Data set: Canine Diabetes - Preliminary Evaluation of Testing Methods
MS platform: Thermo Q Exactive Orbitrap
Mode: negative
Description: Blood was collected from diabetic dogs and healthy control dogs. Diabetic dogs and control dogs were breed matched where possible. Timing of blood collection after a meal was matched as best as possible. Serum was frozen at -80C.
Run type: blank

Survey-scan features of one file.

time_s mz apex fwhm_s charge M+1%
727 429.151 5.8e4 2 1 22
727 423.134 3.5e4 2 - -
727 395.244 8.0e4 2 1 25
727 273.207 7.5e4 2 1 18
727 351.134 5.7e4 2 1 22
727 378.154 2.4e4 2 - -
727 431.221 5.3e4 2 1 26
728 90.981 2.6e4 3 - -
729 197.963 1.4e5 148 - -
730 169.123 6.3e4 3 1 11
730 121.944 6.9e4 160 - -
730 377.158 7.9e4 2 1 22
730 355.176 3.4e4 2 - -
731 90.933 8.0e4 10 - -
731 435.296 2.3e4 2 - -
731 137.967 2.4e4 72 - -
732 243.196 7.6e4 3 1 17
733 307.155 4.8e4 3 1 27
733 99.925 3.7e4 5 - -
734 93.007 8.1e4 1 - -
734 94.980 3.7e4 399 - -
735 524.279 2.3e4 3 - -
736 435.296 6.5e4 2 1 25
736 425.268 2.5e4 3 1 30
736 215.165 3.1e4 3 - -
737 287.223 6.1e4 3 1 21
737 252.088 2.8e4 2 - -
738 355.176 3.5e4 3 - -
738 345.147 3.8e4 3 - -
739 101.981 2.5e4 67 - -
739 92.025 1.2e5 3 - -
739 343.212 6.4e4 2 1 19
740 209.155 3.3e4 3 - -
740 425.268 1.1e5 2 1 25
741 500.278 4.9e4 4 - -
741 307.155 3.2e4 3 1 27
741 138.971 3.0e4 90 - -
741 118.933 2.5e4 7 - -
742 94.925 1.6e5 1 - -
742 128.960 7.1e4 18 - -
742 96.960 6.9e4 1 - -
742 238.932 6.2e4 277 - -
742 112.015 4.2e4 1 - -
742 83.036 3.5e4 180 - -
742 96.922 2.5e4 2 - -
742 125.900 2.3e4 2 - -
742 90.933 9.1e4 12 - -
742 92.025 1.2e5 4 - -
743 136.895 9.9e4 85 - -
744 301.238 2.9e4 2 - -
745 82.954 2.8e4 93 - -
745 287.223 6.4e4 2 1 17
745 277.181 9.2e4 2 1 19
745 377.158 2.3e4 2 - -
746 92.025 1.3e5 6 - -
746 93.007 8.4e4 13 - -
746 98.024 5.4e4 105 - -
746 368.976 5.5e4 7 - -
748 90.933 9.7e4 7 - -
749 271.191 8.3e4 2 1 20
749 589.334 3.1e4 7 - -
749 240.911 3.1e4 247 - -
751 377.158 3.5e4 3 1 21
751 315.254 5.7e4 3 1 22
753 92.025 1.4e5 10 - -
754 526.294 2.5e4 3 - -
755 476.278 2.8e4 5 1 30
756 90.933 8.7e4 4 - -
756 163.063 6.1e4 4 - -
756 107.036 1.5e5 2 - -
756 307.116 8.6e4 2 1 18
756 195.139 5.8e4 2 - -
756 324.106 3.1e4 2 - -
759 300.067 7.4e4 3 1 22
759 290.038 5.0e4 3 1 24
759 319.070 3.3e4 3 - -
759 90.933 8.8e4 3 - -
759 271.064 4.6e4 3 - -
759 276.023 4.1e4 2 - -
759 211.036 2.7e4 3 - -
759 257.049 7.4e4 2 1 18
759 286.051 6.1e4 2 1 17
760 215.165 3.2e4 3 - -
760 205.840 2.6e4 45 - -
760 100.927 3.6e4 15 - -
760 90.933 8.5e4 3 - -
761 379.174 4.5e4 2 - -
761 113.017 3.0e4 13 - -
761 333.168 2.3e4 2 - -
761 149.047 2.4e4 1 - -
761 91.030 4.4e4 2 - -
762 92.025 1.3e5 8 - -
762 383.242 3.0e4 2 - -
763 346.974 4.3e4 7 - -
763 197.118 2.7e4 2 - -
763 90.933 9.0e4 6 - -
763 205.123 2.6e4 2 - -
764 239.129 1.3e5 2 1 13
764 207.837 2.6e4 54 - -
765 257.212 2.9e4 2 - -
765 500.278 1.1e5 3 1 29
765 91.093 2.7e4 6 - -
765 91.026 3.4e4 20 - -
765 90.912 2.7e4 3 - -
765 113.017 2.7e4 41 - -
766 177.903 3.8e4 55 - -
766 433.094 2.3e4 2 - -
766 429.151 7.6e4 3 1 20
766 422.104 5.8e4 2 1 25
766 412.075 4.5e4 2 1 34
766 439.106 3.7e4 2 - -
766 193.159 3.1e4 2 - -
766 438.099 3.0e4 2 - -
766 378.154 2.8e4 2 - -
766 329.152 1.1e5 2 1 20
766 351.134 7.1e4 2 1 21
766 441.106 5.6e4 2 - -
766 423.134 3.3e4 3 - -
766 171.947 3.1e4 53 - -
766 116.895 2.7e4 10 - -
767 383.242 6.7e4 2 1 24
767 90.980 3.0e4 5 - -
767 112.954 2.4e4 4 - -
767 564.331 9.9e4 6 1 35
767 351.231 2.5e4 2 - -
767 526.294 3.4e4 5 1 36
767 349.055 3.2e4 3 - -
767 359.084 3.1e4 3 1 32
768 396.000 5.0e4 3 - -
768 413.002 3.1e4 2 1 43
768 116.962 3.2e4 10 - -
768 183.139 3.5e4 3 - -
769 305.176 2.7e4 2 - -
769 250.887 2.6e4 86 - -
770 297.171 2.6e4 3 - -
770 335.051 4.2e4 2 - -
770 145.932 3.6e4 50 - -
771 121.905 1.2e5 84 - -
771 90.933 1.0e5 11 - -
771 238.072 3.2e4 3 - -
773 92.025 1.2e5 11 - -
773 249.149 8.5e4 2 1 17
773 164.897 6.2e4 69 - -
773 214.051 5.5e4 3 - -
774 127.942 2.6e4 40 - -
774 229.181 4.2e4 3 - -
774 223.909 3.1e4 47 - -
775 117.061 2.6e4 1 - -
775 218.002 2.8e4 29 - -
776 89.024 9.2e4 13 - -
776 249.113 1.4e5 2 1 17
776 213.880 4.7e4 71 - -
776 263.165 1.3e5 2 1 16
777 566.346 2.5e4 11 - -
777 285.207 7.9e4 2 1 21
777 415.179 4.3e4 2 - -
777 373.213 4.2e4 2 - -
777 147.947 2.7e4 37 - -
777 351.231 1.3e5 2 1 21
777 451.229 4.1e4 2 - -
778 118.924 1.0e5 43 - -
778 85.946 2.3e4 73 - -
779 363.142 2.4e4 2 - -
780 91.030 4.5e4 17 - -
780 120.908 4.6e4 76 - -
781 89.024 8.4e4 9 - -
781 116.895 4.4e4 9 - -
781 243.196 3.7e4 3 - -
781 90.980 3.3e4 9 - -
781 112.953 2.6e4 9 - -
781 171.932 3.5e4 72 - -
782 174.926 6.8e4 126 - -
782 528.310 3.6e4 4 - -
783 161.903 3.2e4 51 - -
783 116.897 3.6e4 1 - -
784 229.181 2.5e4 3 - -
784 101.941 5.0e4 130 - -
785 90.980 2.8e4 3 - -
785 112.999 1.4e5 6 - -
785 140.047 2.5e4 1 - -
785 92.025 1.4e5 8 - -
785 91.030 5.3e4 19 - -
786 90.933 1.0e5 8 - -
786 313.238 9.2e4 2 1 23
786 152.925 2.5e4 92 - -
788 361.163 8.6e4 2 1 20
788 130.936 4.2e4 97 - -
788 339.181 2.9e4 3 - -
788 297.153 1.1e5 23 1 19
790 205.966 2.8e4 3 - -
790 88.988 4.8e4 5 - -
790 90.933 9.8e4 7 - -
791 371.244 3.6e4 2 - -
791 266.103 1.0e5 2 1 15
792 223.134 3.0e4 2 - -
793 112.999 1.5e5 5 - -
793 257.919 3.5e4 112 - -
794 345.168 3.0e4 2 - -
794 377.106 4.9e4 2 1 28
794 540.331 3.5e4 15 - -
794 406.109 3.4e4 2 1 36
794 425.112 2.9e4 2 - -
795 95.025 2.6e4 6 - -
795 347.199 3.8e4 3 - -
796 239.068 5.3e4 2 - -
796 313.238 1.1e5 3 1 23
796 271.228 7.0e4 2 - -
797 117.920 4.3e4 32 - -
797 117.060 4.2e4 1 - -
797 171.832 2.7e4 6 - -
797 89.024 8.1e4 73 - -
797 116.962 6.2e4 14 - -
797 116.798 2.4e4 2 - -
798 112.999 1.4e5 3 - -
798 176.843 2.5e4 29 - -
798 150.890 2.6e4 37 - -
799 308.075 2.6e4 2 - -
799 90.980 3.2e4 6 - -
799 112.954 2.5e4 6 - -
800 271.064 7.7e4 2 1 21
800 290.038 3.8e4 3 - -
800 300.067 8.1e4 2 1 22
800 117.060 5.3e4 2 - -
800 91.094 2.5e4 2 - -
801 528.310 4.9e4 4 1 38
802 131.036 9.7e4 8 - -
802 134.036 6.5e4 9 - -
802 132.057 5.1e4 6 - -
802 108.020 4.7e4 2 - -
802 116.796 4.6e4 3 - -
802 149.047 4.5e4 2 - -
802 175.062 3.5e4 1 - -
802 159.067 2.9e4 12 - -
802 121.041 2.7e4 2 - -
802 147.067 2.7e4 2 - -
802 172.063 2.6e4 2 - -
802 186.079 2.5e4 6 - -
802 164.046 2.4e4 2 - -
802 120.020 2.3e4 2 - -
802 246.886 7.2e4 68 - -
802 142.041 2.4e4 16 - -
802 98.939 1.3e5 29 - -
802 187.942 9.8e4 148 - -
802 271.228 3.5e4 3 - -
802 116.895 7.0e4 5 - -
803 94.925 2.6e4 10 - -
803 269.131 1.4e5 45 - -
803 118.923 6.1e4 5 - -
804 104.025 2.9e4 1 - -
804 88.988 5.2e4 1 - -
804 138.067 3.0e4 2 - -
804 95.025 2.8e4 2 - -
804 150.067 2.8e4 3 - -
804 91.030 5.5e4 7 - -
804 140.047 2.6e4 2 - -
804 163.063 7.7e4 8 - -
804 148.052 5.0e4 5 - -
805 116.895 7.9e4 14 - -
805 179.903 3.3e4 19 - -
805 299.223 3.9e4 2 - -
805 221.903 2.4e4 16 - -
806 105.046 2.9e4 12 - -
806 229.937 2.4e4 6 - -
806 123.056 3.3e4 10 - -
807 566.346 3.8e4 6 1 39
807 313.238 2.5e4 2 - -
807 260.916 1.6e5 305 - -
807 116.795 4.7e4 1 - -
807 83.930 2.7e4 10 - -
807 416.338 2.8e4 2 - -
807 396.891 2.5e4 3 - -
808 117.061 5.6e4 2 - -
808 116.798 4.0e4 2 - -
808 91.094 2.3e4 2 - -
809 107.044 7.5e4 8 - -
809 171.067 2.5e4 3 - -
809 205.966 4.8e4 8 - -
809 133.052 4.3e4 2 - -
809 528.310 2.5e4 3 - -
809 271.228 3.3e4 3 - -
809 112.999 1.5e5 6 - -
810 299.919 5.2e4 102 - -
810 309.174 1.1e5 8 1 19
810 362.875 8.4e4 136 - -
810 90.933 1.1e5 51 - -
810 270.135 2.7e4 12 - -
811 205.966 5.3e4 2 - -
811 149.047 4.0e4 2 - -
811 186.078 2.9e4 1 - -
811 164.047 2.8e4 1 - -
811 125.900 2.4e4 7 - -
811 172.063 2.4e4 1 - -
811 179.056 2.6e4 1 - -
811 212.979 2.3e4 7 - -
812 87.008 1.3e5 86 - -
812 117.060 4.0e4 3 - -
812 116.796 4.5e4 2 - -
812 118.923 5.2e4 5 - -
813 345.132 8.5e4 3 1 23
813 108.936 2.5e4 2 - -
813 540.331 4.0e4 4 1 34
814 221.155 3.1e4 2 - -
814 150.067 2.5e4 3 - -
814 104.025 2.3e4 3 - -
815 117.060 5.3e4 2 - -
815 140.047 2.7e4 2 - -
815 88.988 5.0e4 2 - -
815 138.067 3.8e4 4 - -
815 186.079 2.9e4 2 - -
815 218.002 2.7e4 1 - -
815 116.799 2.5e4 2 - -
815 82.029 2.4e4 4 - -
815 116.795 4.3e4 3 - -
815 330.899 3.0e4 12 - -
816 96.969 1.1e5 8 - -
816 269.212 2.4e4 2 - -
817 229.009 3.6e4 2 - -
817 271.228 3.1e4 3 - -
818 353.200 6.3e4 8 - -
818 90.981 3.2e4 9 - -
818 232.932 5.6e4 116 - -
818 363.876 2.7e4 16 - -
818 794.536 2.5e4 3 - -
819 138.067 2.7e4 1 - -
819 116.895 9.1e4 6 - -
819 190.947 2.4e4 27 - -
820 116.796 3.9e4 2 - -
820 259.036 4.5e4 3 - -
820 510.127 3.8e4 8 - -
820 208.098 3.1e4 2 - -
820 207.051 2.6e4 2 - -
820 135.903 3.0e4 12 - -
821 397.226 3.0e4 7 - -
821 116.963 9.9e4 8 - -
821 113.018 2.4e4 9 - -
821 256.098 7.1e4 2 1 23
821 313.238 6.4e4 3 1 24
822 203.939 2.3e4 1 - -
822 96.969 1.1e5 43 - -
823 312.172 6.1e4 17 - -
823 419.302 2.7e4 2 - -
823 145.931 2.6e4 3 - -
823 112.999 1.4e5 16 - -
823 254.852 2.4e4 3 - -
823 116.795 3.5e4 2 - -
824 90.980 3.1e4 7 - -
824 253.083 2.5e4 1 - -
824 116.798 2.7e4 2 - -
824 117.061 3.6e4 2 - -
825 203.939 2.5e4 2 - -
825 138.067 3.0e4 2 - -
825 125.900 3.0e4 3 - -
825 95.025 2.9e4 3 - -
825 186.078 2.7e4 2 - -
825 147.067 2.4e4 2 - -
825 148.052 6.5e4 2 - -
825 149.047 4.5e4 3 - -
825 171.067 3.4e4 2 - -
825 117.020 3.2e4 2 - -
825 175.062 2.7e4 2 - -
825 121.041 2.5e4 1 - -
825 119.025 2.5e4 6 - -
826 116.961 1.0e5 3 - -
826 271.228 3.6e4 3 - -
827 222.077 6.6e4 3 - -
827 117.060 6.4e4 1 - -
827 116.895 9.9e4 7 - -
827 116.795 6.0e4 2 - -
827 178.842 2.5e4 10 - -
828 145.942 1.3e5 197 - -
828 285.244 2.4e4 2 - -
828 145.931 2.5e4 8 - -
828 817.536 2.3e4 1 - -
829 108.936 2.7e4 3 - -
829 117.060 6.7e4 2 - -
829 116.798 4.0e4 4 - -
830 116.795 5.6e4 3 - -
830 113.017 2.3e4 31 - -
832 419.302 2.6e4 1 - -
832 190.947 2.4e4 17 - -
832 176.843 2.4e4 8 - -
833 172.063 2.4e4 4 - -
833 112.999 1.4e5 10 - -
833 211.046 3.0e4 3 - -
833 313.238 3.7e4 3 - -
833 433.103 4.6e4 2 1 36
833 167.038 4.4e4 3 - -
834 166.040 4.8e4 3 - -
834 124.028 2.4e4 1 - -
834 159.067 3.4e4 4 - -
834 175.062 2.8e4 1 - -
834 147.067 2.7e4 2 - -
834 82.029 2.4e4 2 - -
834 140.047 2.4e4 1 - -
834 297.243 4.2e4 3 - -
834 117.020 3.4e4 3 - -
834 108.020 3.4e4 2 - -
834 150.067 3.2e4 1 - -
834 135.903 2.4e4 8 - -
834 243.196 3.1e4 3 - -
